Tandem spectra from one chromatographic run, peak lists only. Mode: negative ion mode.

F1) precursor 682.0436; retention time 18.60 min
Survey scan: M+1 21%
60.942 710, 92.995 294, 143.011 1968, 206.775 270, 213.014 3623, 229.011 342, 239.011 584, 301.709 514, 401.268 309, 453.034 10000, 650.050 806, 682.044 5098

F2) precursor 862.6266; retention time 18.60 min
60.943 7757, 213.014 5699, 286.825 4368, 301.708 10000, 355.932 3665, 387.304 3821, 490.103 3655, 543.846 4017, 609.868 4163, 702.052 3953, 702.169 6023, 738.458 3468

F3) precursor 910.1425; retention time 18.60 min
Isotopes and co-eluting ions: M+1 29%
88.051 5151, 101.873 5317, 701.832 5566, 702.122 10000

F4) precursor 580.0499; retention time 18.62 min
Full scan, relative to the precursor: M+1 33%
218.954 137, 218.979 124, 261.182 56, 367.035 887, 452.025 53, 471.030 109, 491.045 170, 511.040 61, 559.037 209, 560.045 200, 580.050 10000

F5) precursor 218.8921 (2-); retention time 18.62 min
53.143 1429, 55.315 1641, 58.760 1403, 58.851 1488, 60.591 2421, 61.987 6527, 75.741 1577, 127.869 2613, 128.870 2133, 129.867 2988, 132.990 2262, 142.897 3939, 144.875 1542, 157.884 2365, 158.892 3362, 159.783 1486, 159.893 2821, 160.426 1789, 160.842 4508, 170.987 3828, 172.883 4393, 174.990 10000, 175.038 4437, 178.992 1772, 182.424 1958, 184.878 1841, 190.992 2637, 198.982 5202, 199.000 5285, 201.835 6431, 202.887 2873

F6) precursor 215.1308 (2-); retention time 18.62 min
60.591 275, 61.987 235, 71.755 163, 78.163 157, 78.918 216, 87.620 155, 91.128 150, 93.538 161, 103.320 164, 116.996 159, 122.894 396, 125.872 10000, 126.881 757, 128.996 278, 138.175 143, 153.129 310, 157.863 3066, 159.043 323, 160.268 142, 166.993 564, 170.871 353, 182.860 2069, 185.778 150, 194.987 942, 195.007 247, 197.119 194, 215.130 479, 219.055 470

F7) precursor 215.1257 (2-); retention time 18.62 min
50.864 140, 60.810 419, 61.987 347, 69.831 140, 70.502 163, 70.508 138, 78.918 275, 80.916 187, 84.379 147, 110.331 148, 116.995 204, 122.893 482, 125.872 10000, 126.881 836, 128.082 155, 128.995 333, 139.741 178, 153.128 235, 157.863 2944, 159.043 285, 166.992 646, 170.871 468, 175.001 202, 182.860 2026, 186.898 221, 194.987 976, 195.005 277, 201.868 164, 215.129 649

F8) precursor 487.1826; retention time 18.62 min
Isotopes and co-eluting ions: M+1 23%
73.040 7729, 85.040 716, 106.994 767, 114.941 914, 123.057 1256, 173.059 1357, 256.306 851, 259.107 10000, 331.801 789, 384.311 744, 426.178 895, 487.186 6230

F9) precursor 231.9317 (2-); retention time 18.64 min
54.700 465, 60.749 482, 76.834 440, 84.591 479, 84.938 2157, 85.946 671, 92.581 512, 99.925 8496, 100.443 584, 100.933 3025, 113.940 767, 115.920 5991, 116.928 3989, 127.870 4187, 128.877 563, 129.936 2218, 142.944 3044, 143.952 3743, 144.923 2382, 147.947 1318, 157.931 1099, 159.859 1172, 175.941 10000, 181.897 2517, 185.951 585, 186.919 572, 186.934 3740, 187.942 5122, 204.884 1162, 218.924 1390, 219.051 1074, 219.076 1000

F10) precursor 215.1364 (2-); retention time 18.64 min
60.594 159, 61.988 338, 78.918 190, 106.297 156, 121.835 159, 122.894 301, 125.872 10000, 126.880 795, 128.996 202, 131.484 156, 146.840 140, 153.129 228, 157.863 2773, 159.043 383, 166.992 532, 170.870 471, 182.859 1880, 186.898 159, 194.988 937, 195.006 269, 197.119 270, 201.866 245, 218.950 312, 218.976 517

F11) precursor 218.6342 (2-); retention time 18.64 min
60.930 901, 61.987 1892, 80.916 524, 83.898 498, 127.869 10000, 128.878 512, 134.939 412, 142.897 866, 158.892 1498, 159.860 3254, 170.987 552, 172.868 655, 172.883 861, 174.989 2654, 175.037 1049, 178.993 809, 181.896 1085, 190.992 663, 198.981 635, 198.999 1367, 215.039 5229, 215.064 1191, 234.997 443

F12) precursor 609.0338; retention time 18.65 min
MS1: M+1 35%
53.945 278, 113.949 299, 117.054 362, 516.016 314, 609.033 10000

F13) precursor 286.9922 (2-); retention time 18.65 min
50.793 182, 60.644 363, 82.456 229, 101.790 225, 131.409 186, 216.988 272, 217.532 577, 217.560 834, 226.993 346, 236.995 694, 247.000 286, 248.678 227, 266.984 1721, 286.992 10000, 301.699 249

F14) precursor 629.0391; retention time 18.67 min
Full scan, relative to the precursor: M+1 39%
60.944 268, 88.055 109, 244.852 100, 278.935 134, 416.031 105, 501.014 135, 521.023 151, 609.033 211, 629.040 10000

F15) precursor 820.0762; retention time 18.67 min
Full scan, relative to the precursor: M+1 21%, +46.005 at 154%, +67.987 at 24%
90.056 1039, 123.928 1257, 219.076 4746, 820.080 10000

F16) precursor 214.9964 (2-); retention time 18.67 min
54.634 221, 55.018 221, 60.590 429, 78.918 460, 116.995 358, 122.893 382, 125.872 10000, 126.880 826, 128.995 453, 140.912 215, 144.551 214, 153.129 437, 157.862 2871, 159.043 559, 166.993 706, 167.009 264, 170.871 445, 182.859 3145, 194.988 1300, 195.007 492, 197.118 334, 214.994 1825, 219.070 1063

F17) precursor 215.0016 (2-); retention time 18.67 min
60.941 193, 60.944 481, 61.987 316, 67.531 197, 78.918 458, 80.915 193, 94.298 205, 97.251 186, 103.447 185, 109.635 183, 122.894 427, 125.872 10000, 126.880 701, 128.995 448, 153.128 271, 157.863 3271, 159.042 402, 166.993 544, 170.870 288, 182.859 2314, 194.987 1381, 195.006 476

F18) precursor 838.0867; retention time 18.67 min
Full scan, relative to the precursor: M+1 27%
60.938 2798, 60.942 4724, 73.982 2345, 78.958 2195, 99.135 2039, 152.994 2319, 229.080 2292, 702.285 3958, 838.079 10000

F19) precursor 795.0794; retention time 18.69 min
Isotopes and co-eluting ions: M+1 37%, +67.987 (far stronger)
219.060 7051, 248.067 1835, 256.898 1924, 399.940 2051, 795.078 10000

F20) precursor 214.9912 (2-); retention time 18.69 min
51.395 230, 60.943 554, 61.987 288, 62.810 259, 65.445 236, 65.629 215, 78.918 309, 89.434 238, 89.476 221, 99.925 251, 110.303 213, 122.142 240, 122.894 798, 125.872 10000, 126.881 964, 128.996 431, 153.128 275, 157.863 3096, 159.043 334, 166.993 958, 170.871 389, 175.058 258, 182.859 3389, 194.987 1652, 195.006 429, 197.118 346, 214.994 2598

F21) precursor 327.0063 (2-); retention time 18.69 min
50.622 158, 53.799 132, 60.623 202, 65.730 138, 75.231 132, 105.530 146, 112.968 165, 131.875 138, 176.754 145, 179.803 141, 218.066 573, 248.399 148, 286.992 978, 307.000 2231, 327.005 10000

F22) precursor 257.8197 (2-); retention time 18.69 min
203.832 164, 218.076 206, 219.845 4507, 221.842 10000, 257.819 218

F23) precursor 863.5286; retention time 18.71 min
154.905 1914, 213.015 2371, 218.921 2314, 218.939 10000, 272.699 1936, 351.383 2130, 624.263 2282

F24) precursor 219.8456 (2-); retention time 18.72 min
129.867 215, 143.898 71, 159.893 89, 160.842 228, 184.876 130, 187.888 57, 201.835 268, 201.882 92, 202.887 184, 219.845 10000, 237.856 53

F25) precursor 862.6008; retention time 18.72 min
60.942 5976, 60.945 10000, 103.959 4078, 111.997 4404, 115.944 5219, 213.015 5020, 442.436 5118, 463.378 4481, 701.802 9198

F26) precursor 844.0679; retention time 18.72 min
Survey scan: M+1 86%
60.944 10000, 123.852 3044, 150.853 3735, 164.963 3135, 199.917 3118, 305.297 3584, 701.844 5674

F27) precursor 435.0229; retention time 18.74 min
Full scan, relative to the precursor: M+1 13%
152.995 184, 218.882 182, 327.007 200, 347.012 199, 367.019 75, 395.007 84, 415.020 241, 435.023 10000

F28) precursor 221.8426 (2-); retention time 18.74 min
60.591 67, 145.898 60, 161.893 96, 162.839 285, 176.837 103, 177.034 68, 184.876 74, 186.873 85, 202.888 88, 203.832 261, 203.875 68, 204.883 118, 219.029 79, 219.054 63, 221.842 10000, 239.853 50

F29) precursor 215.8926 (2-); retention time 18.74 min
60.943 278, 61.987 239, 115.920 107, 122.894 113, 125.872 10000, 126.881 851, 156.894 104, 157.863 2876, 170.871 529, 170.887 149, 201.867 126

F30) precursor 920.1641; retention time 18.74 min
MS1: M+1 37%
100.095 1976, 178.824 2379, 219.021 2336, 219.041 10000, 365.650 2468, 380.013 2097, 492.357 2316, 920.156 5747

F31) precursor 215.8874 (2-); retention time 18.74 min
60.590 145, 61.987 296, 80.916 116, 115.920 150, 122.893 210, 125.872 10000, 126.881 626, 141.911 108, 156.894 104, 157.863 2795, 159.043 155, 170.870 425, 201.867 132, 219.030 390

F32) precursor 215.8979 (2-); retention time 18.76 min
60.594 159, 61.987 320, 115.920 129, 122.894 151, 125.872 10000, 126.881 736, 140.899 123, 156.895 133, 157.863 2913, 170.870 336, 189.149 115, 199.851 131, 201.866 217, 218.963 454

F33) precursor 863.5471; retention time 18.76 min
213.014 3564, 218.104 10000, 218.130 5476, 223.049 2371, 225.050 2457, 225.076 2464, 306.766 2525, 377.361 2527, 435.026 2963

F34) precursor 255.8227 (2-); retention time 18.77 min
112.985 161, 201.835 165, 215.203 533, 217.850 174, 219.845 10000, 255.823 142

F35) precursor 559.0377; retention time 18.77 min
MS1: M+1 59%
66.011 134, 93.987 129, 100.021 115, 106.079 124, 190.117 134, 215.179 699, 215.205 1288, 471.031 175, 539.029 145, 559.036 10000

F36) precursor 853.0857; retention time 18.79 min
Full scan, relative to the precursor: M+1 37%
60.942 1443, 89.105 909, 178.838 760, 213.014 2173, 701.867 978, 853.090 10000

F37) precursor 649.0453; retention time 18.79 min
60.943 234, 129.860 114, 213.015 214, 347.011 105, 367.020 163, 417.241 117, 435.023 1858, 501.019 123, 521.019 131, 580.052 180, 629.038 263, 649.046 10000

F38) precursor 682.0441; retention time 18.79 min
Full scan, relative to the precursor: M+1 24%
61.988 270, 143.011 2275, 169.168 330, 213.015 3967, 217.256 2019, 229.010 720, 257.023 385, 425.023 334, 453.034 10000, 508.919 363, 649.044 310, 650.053 1114, 682.042 4612

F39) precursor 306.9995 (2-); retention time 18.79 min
50.198 189, 60.944 548, 70.654 189, 87.648 205, 96.959 220, 115.264 199, 206.502 226, 214.926 435, 219.164 201, 236.997 283, 240.987 285, 260.933 256, 266.989 588, 278.983 230, 286.992 2908, 306.999 10000

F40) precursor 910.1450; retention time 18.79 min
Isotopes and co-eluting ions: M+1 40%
259.940 3958, 264.113 5688, 283.051 4109, 332.829 4272, 701.852 10000, 910.150 5605

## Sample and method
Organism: Danio rerio
MS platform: Thermo Q Exactive HF-X Orbitrap
Preparation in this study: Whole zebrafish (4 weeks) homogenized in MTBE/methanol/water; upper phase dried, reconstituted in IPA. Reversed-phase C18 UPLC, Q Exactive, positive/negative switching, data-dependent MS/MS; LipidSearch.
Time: 4 weeks
Genotype: wild type
Material: muscle
Method: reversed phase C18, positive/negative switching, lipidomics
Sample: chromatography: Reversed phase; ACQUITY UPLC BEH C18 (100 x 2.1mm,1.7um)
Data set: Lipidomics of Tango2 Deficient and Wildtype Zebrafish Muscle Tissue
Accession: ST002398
